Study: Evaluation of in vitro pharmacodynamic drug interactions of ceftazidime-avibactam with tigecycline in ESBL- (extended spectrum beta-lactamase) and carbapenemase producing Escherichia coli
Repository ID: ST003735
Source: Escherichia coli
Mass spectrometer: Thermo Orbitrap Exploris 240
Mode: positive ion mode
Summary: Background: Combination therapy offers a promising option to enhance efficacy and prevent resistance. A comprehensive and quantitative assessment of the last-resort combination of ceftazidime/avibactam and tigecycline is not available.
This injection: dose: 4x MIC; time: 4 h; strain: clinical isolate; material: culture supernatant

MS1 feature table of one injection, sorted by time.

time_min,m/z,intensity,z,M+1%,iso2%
11.78,471.292,1.7e6,1,21,-
11.81,203.139,8.1e5,-,-,-
11.82,86.096,5.3e6,-,-,-
11.82,118.086,4.3e6,-,-,-
11.84,134.045,1.5e6,-,-,-
11.84,274.176,7.9e5,-,-,-
11.84,138.058,5.5e5,-,-,-
11.85,111.074,8.7e5,-,-,-
11.85,295.170,6.8e5,-,-,-
11.85,474.292,6.4e5,-,-,-
11.85,460.251,6.3e5,-,-,-
11.85,88.039,5.0e5,-,-,-
11.87,156.081,1.5e6,-,-,-
11.87,526.298,7.8e5,1,30,-
11.88,156.082,1.1e6,-,-,-
11.88,156.102,4.9e5,-,-,-
11.90,294.167,4.3e6,-,-,-
11.90,275.184,2.3e6,1,9,-
11.90,70.064,9.7e5,-,-,-
11.90,448.182,5.9e5,1,24,-
11.91,235.119,4.0e6,1,14,-
11.91,72.081,3.5e6,-,-,-
11.91,157.074,2.2e6,1,9,-
11.91,375.235,1.1e6,1,17,-
11.91,163.071,6.7e5,-,-,-
11.91,115.088,6.4e5,-,-,-
11.91,407.228,5.0e5,-,-,-
11.93,175.144,2.7e6,1,10,-
11.93,129.102,7.7e5,-,-,-
11.93,95.060,6.2e5,-,-,-
11.93,170.045,5.3e5,-,-,-
11.95,411.216,5.0e6,2,34,-
11.95,205.082,4.0e6,1,10,-
11.95,254.127,8.6e5,-,-,-
11.95,821.425,7.4e5,1,51,-
11.95,187.071,7.2e5,-,-,-
11.95,156.050,5.7e5,-,-,-
11.95,178.058,5.1e5,-,-,-
11.95,83.060,5.0e5,-,-,-
11.96,156.073,8.8e5,-,-,-
11.96,498.303,5.8e5,-,-,-
11.98,331.234,1.0e6,-,-,-
11.98,414.271,9.0e5,1,29,-
11.99,540.282,4.9e5,-,-,-
12.01,150.058,3.4e6,-,-,-
12.01,72.081,3.4e6,-,-,-
12.01,469.276,1.2e6,1,24,-
12.01,84.080,6.7e5,-,-,-
12.01,513.336,6.3e5,-,-,-
12.01,204.098,5.2e5,-,-,-
12.02,491.355,5.1e6,1,23,5
12.02,247.178,3.5e6,1,9,-
12.02,129.102,2.1e6,1,5,-
12.02,84.081,1.4e6,-,-,-
12.02,84.079,9.5e5,-,-,-
12.02,228.170,7.7e5,1,16,-
12.02,61.546,7.3e5,-,-,-
12.02,511.335,5.7e5,-,-,-
12.05,362.155,5.1e6,1,16,-
12.07,86.096,5.4e6,-,-,-
12.07,643.340,2.0e6,1,31,7
12.07,423.223,1.1e6,1,21,-
12.07,532.236,5.1e5,1,17,-
12.09,479.224,8.3e5,-,-,-
12.09,574.319,4.9e5,-,-,-
12.10,299.100,6.2e6,1,11,2
12.10,341.218,1.8e6,1,19,-
12.12,259.092,1.9e6,1,15,-
12.12,187.071,7.8e5,-,-,-
12.13,303.202,5.1e6,1,14,-
12.13,226.082,4.1e6,1,12,-
12.13,446.261,1.1e6,1,22,-
12.15,182.092,8.7e5,1,10,-
12.15,136.589,6.8e5,-,-,-
12.15,425.262,5.3e5,1,24,-
12.18,166.086,6.0e6,-,-,-
12.18,86.096,5.7e6,-,-,-
12.19,317.218,4.3e6,1,14,-
12.19,558.251,8.2e5,1,17,-
12.19,586.319,5.4e5,1,32,-
12.19,333.192,5.3e5,-,-,-
12.19,528.288,5.0e5,1,23,-
12.23,449.188,7.9e5,1,17,-
12.24,436.208,1.9e6,2,42,-
12.24,274.195,1.9e6,-,-,-
12.24,373.172,1.1e6,1,18,-
12.24,328.185,8.5e5,2,24,-
12.26,274.174,1.3e6,1,23,-
12.26,296.169,6.7e5,-,-,-
12.27,275.184,6.4e6,1,6,-
12.27,86.096,5.8e6,-,-,-
12.27,547.367,4.4e6,1,25,4
12.27,72.079,9.5e5,-,-,-
12.27,175.119,5.6e5,-,-,-
12.29,68.547,7.8e5,-,-,-
12.30,400.230,3.7e6,1,18,-
12.30,217.082,2.0e6,-,-,-
12.30,234.108,5.6e5,-,-,-
12.32,257.075,8.6e5,-,-,-
12.32,170.092,5.1e5,-,-,-
12.33,322.187,5.5e6,1,18,-
12.33,695.340,1.8e6,2,69,-
12.33,340.099,5.9e5,-,-,-
12.35,407.229,4.4e6,1,19,2
12.36,156.077,6.3e6,-,-,-
12.36,561.780,8.0e5,-,-,-
12.36,442.241,6.7e5,1,24,-
12.36,310.187,5.0e5,-,-,-
12.38,365.185,1.0e6,1,15,-
12.38,421.186,9.1e5,-,-,-
12.38,110.071,5.7e5,-,-,-
12.38,343.209,5.5e5,-,-,-
12.39,460.313,4.3e6,1,26,3
12.41,90.055,2.2e6,-,-,-
12.41,429.245,7.6e5,1,25,-
12.41,388.230,5.8e5,-,-,-
12.42,70.065,4.3e6,-,-,-
12.42,136.589,1.4e6,-,-,-
12.42,226.155,1.0e6,1,12,-
12.44,227.114,1.6e6,1,10,8
12.44,767.403,1.2e6,1,31,-
12.44,161.128,1.1e6,-,-,-
12.44,241.082,1.0e6,-,-,-
12.44,267.158,1.0e6,-,-,-
12.44,542.256,9.3e5,-,-,-
12.44,299.085,8.9e5,-,-,-
12.44,525.770,6.1e5,2,67,-
12.44,553.198,5.1e5,-,-,-
12.45,362.156,2.5e6,1,17,-
12.45,497.259,9.4e5,2,49,-
12.47,278.664,1.6e6,2,28,-
12.47,129.102,7.2e5,-,-,-
12.47,272.161,6.7e5,-,-,-
12.47,556.319,5.5e5,1,29,-
12.49,166.086,6.4e6,-,-,-
12.49,273.169,1.7e6,1,9,-
12.50,136.589,6.4e6,-,-,-
12.50,294.181,6.3e6,1,15,-
12.50,175.119,1.6e6,-,-,-
12.50,137.091,9.1e5,-,-,-
12.50,70.064,5.7e5,-,-,-
12.50,543.336,5.0e5,-,-,-
12.52,118.086,5.0e6,-,-,-
12.52,90.055,2.4e6,1,5,-
12.52,511.334,5.6e5,-,-,-
12.52,84.081,5.1e5,-,-,-
12.53,72.081,4.3e6,-,-,-
12.53,378.151,1.6e6,1,17,-
12.53,420.222,5.1e5,2,53,-
12.55,191.066,1.3e6,-,-,-
12.56,228.171,4.9e6,1,10,-
12.56,247.179,3.0e6,1,6,-
12.56,491.355,2.2e6,1,21,5
12.56,72.079,1.3e6,-,-,-
12.56,147.113,1.2e6,-,-,-
12.56,268.163,1.0e6,1,15,-
12.56,348.140,5.9e5,-,-,-
12.56,61.546,5.7e5,-,-,-
12.58,118.086,4.8e6,-,-,-
12.58,217.082,1.7e6,1,10,-
12.58,129.102,1.1e6,-,-,-
12.58,403.230,1.0e6,1,21,-
12.58,494.308,5.4e5,1,31,-
12.59,303.202,1.6e6,1,16,-
12.59,386.240,8.4e5,-,-,-
12.59,317.218,6.4e5,-,-,-
12.59,338.193,5.1e5,-,-,-
12.61,425.262,4.4e6,1,20,2
12.61,562.278,1.1e6,1,25,-
12.61,400.230,6.4e5,1,21,-
12.62,517.772,1.2e6,2,53,-
12.64,373.172,7.6e5,-,-,-
12.65,414.235,5.6e5,1,20,-
12.67,157.108,8.2e5,-,-,-
12.67,299.100,6.9e5,1,12,-
12.67,415.212,5.5e5,-,-,-
12.67,116.072,5.4e5,-,-,-
12.69,188.176,3.2e6,1,11,-
12.69,334.180,1.5e6,2,34,-
12.69,395.204,1.4e6,1,18,-
12.69,532.267,1.2e6,2,43,-
12.69,100.076,9.5e5,-,-,-
12.69,192.087,8.9e5,-,-,-
12.69,727.888,7.6e5,2,74,-
12.69,245.113,6.6e5,-,-,-
12.69,456.724,5.9e5,2,68,-
12.69,171.149,5.5e5,-,-,-
12.70,375.224,5.9e6,1,18,-
12.72,247.140,6.3e5,-,-,-
12.73,329.193,1.0e6,1,19,-
12.73,519.259,7.2e5,2,53,-
12.75,411.224,5.5e6,1,21,4
12.75,244.159,1.8e6,-,-,-
12.75,70.064,1.3e6,-,-,-
12.75,386.132,7.3e5,-,-,-
12.75,244.155,6.8e5,-,-,-
12.75,485.235,5.2e5,2,55,-
12.75,244.178,5.1e5,-,-,-
12.76,483.243,7.0e5,2,73,-
12.78,226.155,4.8e6,1,13,-
12.78,150.058,3.1e6,-,-,-
12.78,245.163,2.4e6,1,9,4
12.78,506.245,9.3e5,1,26,-
12.78,122.586,8.2e5,-,-,-
12.78,84.081,6.0e5,-,-,-
12.78,303.112,5.3e5,-,-,-
12.79,333.213,5.1e6,1,14,-
12.79,407.196,2.3e6,1,13,-
12.79,235.092,1.5e6,1,13,-
12.79,227.139,5.8e5,-,-,-
12.79,769.383,5.6e5,1,29,-
12.81,86.096,5.8e6,-,-,-
12.81,150.058,3.6e6,-,-,-
12.81,267.109,1.3e6,1,11,-
12.81,262.139,7.8e5,1,18,-
12.81,385.196,5.6e5,2,42,-
12.81,271.103,5.2e5,-,-,-
12.82,421.186,2.0e6,1,15,-
12.82,532.283,9.5e5,-,-,-
12.84,367.197,1.4e6,1,20,-
12.84,590.788,6.2e5,2,54,-
12.84,393.180,5.8e5,1,17,-
12.84,625.809,5.0e5,-,-,-
12.85,212.066,7.1e5,-,-,-
12.89,245.077,1.2e6,1,7,-
12.89,133.032,9.6e5,-,-,-
12.89,258.145,5.2e5,-,-,-
12.92,310.187,2.5e6,1,18,-
12.92,386.214,1.8e6,1,13,-
12.92,285.203,1.4e6,1,12,-
12.92,374.214,1.1e6,-,-,-
12.92,227.114,1.0e6,-,-,-
12.92,158.092,9.7e5,-,-,-
12.92,278.153,6.3e5,-,-,-
12.92,416.748,6.1e5,2,46,-
12.93,166.086,6.0e6,-,-,-
12.95,221.077,5.8e5,-,-,-
12.96,399.238,2.3e6,-,-,-
12.98,70.065,4.5e6,-,-,-
12.98,364.135,6.4e5,-,-,-
12.99,523.342,4.4e6,1,19,-
12.99,157.108,1.8e6,-,-,-
12.99,697.453,1.6e6,1,28,-
12.99,130.097,1.6e6,-,-,-
12.99,180.135,9.6e5,-,-,-
12.99,60.055,9.2e5,-,-,-
12.99,355.250,8.9e5,-,-,-
12.99,512.293,6.4e5,1,27,-
13.01,197.101,1.2e6,-,-,-
13.01,112.087,6.6e5,-,-,-
13.01,371.212,4.9e5,-,-,-
13.02,175.130,7.1e5,-,-,-
13.02,175.111,7.0e5,-,-,-
13.04,86.096,5.6e6,-,-,-
13.04,171.149,8.9e5,-,-,-
13.04,633.338,5.8e5,2,62,-
13.05,70.065,4.1e6,-,-,-
13.07,103.122,2.4e6,-,-,-
13.07,375.224,1.2e6,1,22,-
13.07,416.225,6.4e5,-,-,-
13.09,72.081,3.6e6,-,-,-
13.09,285.084,1.2e6,-,-,-
13.10,114.102,9.6e5,-,-,-
13.13,69.070,1.2e6,-,-,-
13.13,401.214,7.5e5,-,-,-
13.13,245.169,6.0e5,-,-,-
13.15,103.120,1.0e6,-,-,-
13.15,104.120,8.3e5,-,-,-
13.15,534.295,4.9e5,-,-,-
13.16,228.417,5.0e5,-,-,-
13.18,70.065,3.3e6,-,-,-
13.18,87.093,1.5e6,-,-,-
13.18,372.224,6.4e5,-,-,-
13.18,332.157,5.0e5,-,-,-
13.19,303.112,1.0e6,1,13,-
13.23,244.165,4.2e6,-,-,-
13.23,86.086,1.2e6,-,-,-
13.23,512.282,1.1e6,1,21,-
13.23,69.070,1.1e6,-,-,-
13.23,213.098,9.6e5,-,-,-
13.24,130.086,5.5e6,-,-,-
13.24,86.107,1.3e6,-,-,-
13.24,86.102,5.1e5,-,-,-
13.26,249.072,6.2e5,-,-,-
13.26,286.151,5.6e5,-,-,-
13.27,84.081,5.0e6,-,-,-
13.27,346.208,2.8e6,1,15,-
13.27,272.171,1.4e6,-,-,-
13.27,161.128,7.6e5,-,-,-
13.29,153.133,4.2e6,-,-,-
13.29,655.340,5.0e5,1,30,-
13.30,86.098,2.1e6,-,-,-
13.30,317.193,9.2e5,-,-,-
13.32,439.218,3.9e6,1,21,5
13.32,358.208,1.6e6,1,13,-
13.32,371.232,8.9e5,1,23,-
13.32,373.208,6.9e5,-,-,-
13.33,225.127,4.4e6,1,10,6
13.33,131.089,4.4e6,1,6,-
13.33,129.102,4.1e6,1,10,-
13.33,136.106,2.9e6,-,-,-
13.33,542.293,1.7e6,1,27,-
13.33,569.777,6.5e5,-,-,-
13.33,130.089,5.3e5,-,-,-
13.33,152.129,5.2e5,-,-,-
13.35,277.139,2.3e6,1,12,-
13.35,396.236,9.9e5,2,27,-
13.35,459.267,6.2e5,-,-,-
13.36,72.081,3.3e6,-,-,-
13.36,147.117,1.3e6,1,20,67
13.38,333.213,4.9e6,1,16,-
13.40,375.223,3.9e6,1,16,3
13.41,166.086,5.0e6,-,-,-
13.41,70.065,3.4e6,-,-,-
13.41,490.250,3.2e6,1,21,6
13.41,557.303,2.3e6,1,31,-
13.41,331.208,1.4e6,1,17,-
13.43,218.150,2.7e6,1,11,-
13.43,507.277,2.4e6,2,50,-
13.43,494.308,8.8e5,1,36,-
13.43,695.328,8.5e5,2,78,-
13.43,376.219,7.1e5,1,14,-
13.43,388.219,6.8e5,1,26,-
13.44,445.240,5.6e5,1,20,-
13.44,662.311,5.1e5,2,76,-
13.47,245.038,1.0e6,-,-,-
13.47,258.145,7.9e5,-,-,-
13.49,166.086,5.3e6,-,-,-
13.49,249.045,1.7e6,-,-,-
13.49,241.031,7.1e5,-,-,-
13.50,278.651,5.0e5,-,-,-
13.52,304.161,1.5e6,1,12,-
13.52,304.174,6.3e5,-,-,-
13.53,87.100,3.7e6,-,-,-
13.53,143.105,6.9e5,-,-,-
13.55,285.203,3.1e6,1,15,-
13.55,131.118,1.0e6,1,9,-
13.55,690.312,9.9e5,1,32,-
13.56,526.243,6.4e5,2,56,-
13.58,213.098,4.8e6,1,9,-
13.58,150.058,3.2e6,-,-,-
13.60,276.166,2.1e6,1,15,-
13.60,467.224,5.1e5,1,21,-
13.61,72.081,3.2e6,-,-,-
13.61,501.375,1.2e6,1,30,6
13.61,289.187,7.2e5,1,15,-
13.61,290.146,6.8e5,-,-,-
13.61,690.813,6.3e5,-,-,-
13.61,251.191,5.8e5,2,36,-
13.63,166.086,5.4e6,-,-,-
13.63,397.256,2.6e6,1,18,-
13.64,427.709,9.1e5,-,-,-
13.66,360.199,9.2e5,1,16,-
13.66,354.177,8.3e5,1,18,-
13.66,409.753,7.3e5,2,43,-
13.66,267.109,5.0e5,-,-,-
13.66,243.109,4.9e5,-,-,-
13.67,118.086,4.2e6,-,-,-
13.67,276.155,1.7e6,1,16,-
13.67,247.153,5.7e5,-,-,-
13.69,72.081,3.2e6,-,-,-
13.69,84.081,6.5e5,-,-,-
13.73,70.065,6.2e6,1,6,-
13.73,490.250,2.1e6,1,24,4
13.75,301.223,3.0e6,1,14,-
13.75,262.140,2.5e6,1,11,-
13.76,481.316,6.1e5,1,17,-
13.78,129.102,3.4e6,-,-,-
13.78,240.171,8.7e5,1,16,-
13.78,258.194,8.7e5,1,10,-
13.78,120.589,5.3e5,-,-,-
13.78,129.604,5.0e5,-,-,-
13.80,588.407,3.6e6,1,29,5
13.80,294.707,2.5e6,2,32,-
13.81,166.086,5.7e6,-,-,-
13.81,526.298,5.4e5,1,27,-
13.83,118.086,4.1e6,-,-,-
13.83,133.097,3.0e6,-,-,-
13.83,266.166,6.0e5,2,26,-
13.83,439.195,5.4e5,2,36,-
13.84,577.775,7.9e5,2,53,-
13.84,374.214,5.8e5,1,12,-
13.86,150.058,3.2e6,-,-,-
13.86,72.081,2.7e6,-,-,-
13.86,243.109,1.1e6,1,11,-
13.86,277.163,8.9e5,-,-,-
13.86,450.712,5.0e5,2,47,-
13.87,425.262,3.6e6,1,24,-
13.87,84.081,8.9e5,-,-,-
13.87,512.282,7.7e5,1,26,-
13.89,72.081,3.3e6,-,-,-
13.89,213.135,9.9e5,2,23,-
13.89,425.214,8.0e5,-,-,-
13.89,256.645,6.3e5,-,-,-
13.90,150.058,3.0e6,-,-,-
13.90,390.209,5.8e5,-,-,-
13.92,200.139,1.7e6,1,10,-
13.92,467.706,7.1e5,2,38,-
13.93,219.147,7.3e5,-,-,-
13.93,240.132,6.4e5,-,-,-
